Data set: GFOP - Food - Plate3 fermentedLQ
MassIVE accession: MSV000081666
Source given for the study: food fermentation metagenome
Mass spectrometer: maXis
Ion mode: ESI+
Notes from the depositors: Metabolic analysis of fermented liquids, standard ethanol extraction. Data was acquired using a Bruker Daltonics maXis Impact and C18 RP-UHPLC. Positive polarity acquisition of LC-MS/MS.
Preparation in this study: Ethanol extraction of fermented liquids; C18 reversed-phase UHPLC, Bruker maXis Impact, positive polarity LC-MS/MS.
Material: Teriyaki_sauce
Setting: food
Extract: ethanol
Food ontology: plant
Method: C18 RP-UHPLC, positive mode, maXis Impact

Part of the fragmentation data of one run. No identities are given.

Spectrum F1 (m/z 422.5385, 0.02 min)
131.001|89
149.009|100
167.021|39
289.943|25
353.954|20
415.975|21

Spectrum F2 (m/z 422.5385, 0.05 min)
112.989|11
131.001|60
149.011|100
167.023|32

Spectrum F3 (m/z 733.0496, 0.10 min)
115.036|14
130.998|26
149.010|39
167.022|21
377.016|41
602.029|13
621.963|9
622.031|100
623.029|18
644.010|88
645.021|10

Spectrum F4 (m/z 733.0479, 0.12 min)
115.037|10
131.000|28
149.011|35
167.023|17
377.017|32
386.022|12
602.028|9
622.028|100
623.033|17
644.012|74
645.014|5

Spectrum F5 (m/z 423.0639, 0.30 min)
185.042|21
203.052|53
204.055|4
217.068|2
365.106|100
366.110|13

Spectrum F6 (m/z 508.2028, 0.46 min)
103.054|2
120.080|92
121.083|9
131.048|3
149.060|7
166.086|100
167.089|13
276.143|6

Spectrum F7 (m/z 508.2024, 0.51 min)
116.069|3
120.080|84
121.083|8
131.048|3
136.074|2
149.058|6
150.059|4
166.085|100
167.089|11
279.101|3
279.132|4

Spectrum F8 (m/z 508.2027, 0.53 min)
103.053|3
116.070|3
120.080|92
121.083|9
131.049|4
136.076|5
149.059|6
150.059|4
166.086|100
167.089|11
279.100|3
279.134|6
280.136|2

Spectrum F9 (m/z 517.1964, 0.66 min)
84.044|3
130.049|9
145.031|100
146.034|7
147.027|4
162.058|34
163.061|2
228.068|6
274.074|8
291.100|68
292.103|10
293.100|3

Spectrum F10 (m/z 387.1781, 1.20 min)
86.096|4
98.096|2
110.073|2
114.055|2
116.070|18
144.066|2
156.074|2
164.069|3
164.106|6
168.100|2
170.082|3
181.049|2
192.067|4
194.079|3
194.115|7
197.129|8
212.128|16
229.154|21
230.102|3
230.138|100
231.103|3
231.142|2
242.102|5
248.148|4
260.106|4
307.165|28
337.176|4
355.186|31
373.201|10

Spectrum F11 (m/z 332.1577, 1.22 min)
86.095|2
105.033|25
106.036|3
116.074|4
130.083|3
144.079|3
145.028|2
149.059|100
150.063|8
158.096|11
159.098|2
168.078|3
170.059|3
185.105|3

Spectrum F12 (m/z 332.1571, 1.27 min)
86.095|3
105.034|22
106.037|2
116.071|3
130.052|3
144.083|2
149.059|100
150.061|8
158.094|11
159.098|2
168.077|3
185.107|6

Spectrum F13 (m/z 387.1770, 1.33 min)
86.097|4
97.030|7
98.097|3
116.070|10
127.037|2
132.101|7
134.096|3
144.100|4
162.054|3
164.068|5
164.107|9
174.061|2
174.093|2
184.095|2
192.065|11
193.070|3
194.081|4
194.118|8
196.133|3
197.129|13
209.129|4
210.078|3
212.127|17
213.135|2
229.156|6
230.138|100
242.104|7
243.132|9
248.147|9
258.136|2
307.164|26
321.146|3
337.170|2
351.154|4
355.187|28
373.195|5

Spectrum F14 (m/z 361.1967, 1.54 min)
86.096|4
105.032|9
116.069|6
126.055|2
128.107|4
140.110|2
144.068|3
145.049|5
158.096|4
158.117|4
163.076|10
164.071|3
164.106|5
182.118|9
184.093|2
185.054|3
192.106|3
200.128|100
201.131|9
210.116|3
218.139|17
307.165|7
308.168|3
325.176|6
343.185|3

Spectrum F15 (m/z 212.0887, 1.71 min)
96.043|11
142.034|4
144.082|11
154.065|42
155.068|11
164.071|6
167.072|39
168.079|100
169.083|14
172.076|6
196.074|5

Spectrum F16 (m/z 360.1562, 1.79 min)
105.032|15
116.068|7
130.048|12
130.062|13
139.049|9
143.075|11
154.068|6
157.061|14
158.096|100
159.094|15
163.075|28
168.080|27
170.094|14
182.117|6
185.055|16
185.104|13
198.099|6
200.128|34
201.129|12
212.087|7
307.173|10
343.128|5

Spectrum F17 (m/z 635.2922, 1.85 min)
130.065|3
158.096|38
188.068|8
192.064|9
197.123|4
214.085|35
215.088|6
220.059|4
231.071|5
231.112|100
232.115|23
243.133|40
244.136|4
255.133|5
293.152|3
305.155|5
321.144|14
339.156|9
351.155|18
352.166|3
369.162|12
370.162|3
371.167|4
387.175|19
633.261|4

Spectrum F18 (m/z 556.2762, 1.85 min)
118.089|3
130.062|5
144.082|2
144.100|2
158.095|55
159.101|8
168.080|5
181.097|5
188.069|19
209.092|6
214.086|45
215.089|9
215.139|3
231.054|3
231.111|100
232.116|19
264.074|2
365.100|3
417.163|4

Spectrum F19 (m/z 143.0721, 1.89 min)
89.038|9
90.047|10
91.053|4
115.053|100
116.059|22
117.057|30
118.063|4
126.028|4
128.050|19
129.050|5
141.057|12
143.072|93

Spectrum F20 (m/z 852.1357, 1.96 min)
158.095|22
159.099|2
188.070|6
214.085|15
215.089|3
231.112|100
232.115|15
622.028|45
623.032|7

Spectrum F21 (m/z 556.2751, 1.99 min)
130.067|3
154.063|3
158.095|56
159.099|8
168.081|6
181.093|4
188.068|15
198.113|3
209.092|11
214.087|37
215.088|8
231.063|3
231.113|100
232.115|17
233.116|3
325.141|4
327.154|3

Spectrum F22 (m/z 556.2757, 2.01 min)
130.065|4
144.079|3
158.096|55
159.099|8
168.079|5
181.098|4
188.070|19
209.091|9
214.084|38
215.086|4
231.112|100
232.118|19
337.098|3

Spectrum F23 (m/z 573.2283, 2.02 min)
130.063|5
144.082|3
158.095|51
159.099|3
168.081|3
188.070|14
214.086|31
231.112|100
232.116|18
233.115|3
346.196|3

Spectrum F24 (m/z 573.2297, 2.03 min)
158.096|42
159.100|10
168.077|3
188.069|8
214.084|33
231.063|5
231.112|100
232.116|11

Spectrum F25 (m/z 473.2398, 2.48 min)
86.098|3
127.038|3
130.065|6
154.064|4
158.097|59
159.098|7
168.078|7
187.118|3
188.069|16
189.069|3
214.084|39
215.085|4
229.104|3
231.112|100
232.116|12

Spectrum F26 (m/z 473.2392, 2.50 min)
130.064|4
132.097|3
143.071|3
146.059|3
154.064|5
156.081|3
157.090|3
158.096|83
159.098|7
168.081|5
188.071|17
214.086|42
215.090|5
229.099|3
231.113|100
232.114|12

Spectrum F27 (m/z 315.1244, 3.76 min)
105.032|29
131.000|4
146.064|5
148.075|4
149.010|3
149.059|100
150.062|6
156.137|4
172.133|4
176.067|4
183.088|4
192.099|4
193.073|4
196.101|4
211.090|6
252.117|5
255.111|22
256.108|4
269.127|4
299.138|3
313.156|5

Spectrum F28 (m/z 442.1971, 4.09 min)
84.083|4
120.080|100
121.082|10
127.041|3
131.044|3
137.054|4
144.083|4
162.090|3
166.083|6
167.071|4
172.073|6
186.090|9
192.096|4
196.075|10
198.090|3
231.110|6
232.098|3
259.107|3
261.069|3
266.113|2
276.115|3
277.115|5
278.116|3
279.075|3
280.088|2
281.093|3
294.128|3
313.156|6
314.166|3
320.132|2
350.145|3
423.188|3
425.166|2
439.203|4
440.191|3

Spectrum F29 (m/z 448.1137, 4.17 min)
110.071|17
127.037|8
135.044|35
141.055|7
151.037|10
158.996|15
167.033|8
177.011|9
182.034|20
183.043|7
185.010|8
188.072|7
191.037|9
206.083|10
219.016|24
226.121|17
237.030|20
245.086|7
247.086|8
261.026|18
263.079|100
264.085|15
279.042|20
281.090|52
291.077|27
309.026|8
309.087|64
354.136|9
363.064|9
382.128|38
383.135|11
400.142|19
428.148|7
446.227|9
446.260|7
448.115|8

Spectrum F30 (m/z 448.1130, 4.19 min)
84.079|7
110.068|5
120.083|5
135.046|5
138.098|6
145.036|5
158.096|5
160.073|10
191.035|5
192.102|8
194.079|6
226.122|18
227.121|7
234.129|6
253.100|7
263.081|100
264.087|12
281.092|38
282.094|10
291.074|12
297.093|6
299.110|5
309.041|7
309.087|39
309.143|7
318.148|5
321.143|8
332.123|5
337.104|5
382.134|14
400.137|7
401.157|7
428.145|7
445.228|7
446.154|10
446.209|5

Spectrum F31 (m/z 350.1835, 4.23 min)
174.093|4
192.105|4
206.117|4
211.089|5
221.128|5
223.085|11
236.130|4
246.103|7
247.111|4
249.106|4
267.114|19
275.140|9
304.157|6
305.132|5
305.187|8
306.165|4
334.166|13
348.196|5
350.186|100

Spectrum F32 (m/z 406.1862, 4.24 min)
83.049|6
120.045|14
127.037|9
151.036|7
153.052|8
167.069|12
175.079|6
181.049|6
182.095|8
188.076|8
205.049|31
206.029|6
206.054|8
206.081|91
207.084|17
208.131|5
220.094|6
224.092|100
225.093|11
226.095|5
246.082|6
250.108|6
266.128|6
276.130|6
280.154|6
289.163|6
290.153|7
308.151|6
364.221|6
406.187|9

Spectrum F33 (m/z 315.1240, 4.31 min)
86.096|5
105.033|22
106.037|3
131.000|3
132.098|4
149.011|4
149.059|100
150.065|6
158.116|20
202.111|4

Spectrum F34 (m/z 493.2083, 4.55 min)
122.033|4
127.037|4
131.049|10
137.047|100
138.054|7
163.076|10
179.073|4
184.072|10
189.091|4
196.097|4
232.097|4
247.082|9
263.081|15
281.091|17
291.077|20
301.147|4
309.088|24
310.088|4
360.097|4
360.133|9
446.225|4
493.207|20

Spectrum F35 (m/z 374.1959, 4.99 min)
127.037|10
164.105|7
183.102|7
192.101|100
193.104|13
244.094|2
260.126|2
274.179|3
286.145|3
328.191|6
374.195|12

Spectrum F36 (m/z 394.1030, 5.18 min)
205.076|57
208.131|12
233.070|100
234.071|17
251.080|75
252.083|26
261.065|17
279.075|26
280.081|12
350.173|5
394.103|11

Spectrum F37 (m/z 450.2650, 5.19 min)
137.060|9
167.066|4
177.154|3
193.087|4
270.147|4
298.180|11
299.186|13
312.195|16
313.201|20
314.207|8
450.263|100

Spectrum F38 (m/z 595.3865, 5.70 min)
229.194|5
253.193|29
271.207|100
272.212|19
284.247|6
289.215|10
290.222|6
433.329|26
434.330|7

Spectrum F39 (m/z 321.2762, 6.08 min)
127.073|3
139.070|2
209.150|100
210.152|11
321.276|11

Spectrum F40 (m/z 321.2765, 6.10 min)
127.072|4
139.074|4
149.010|3
209.150|100
210.154|15
321.277|13
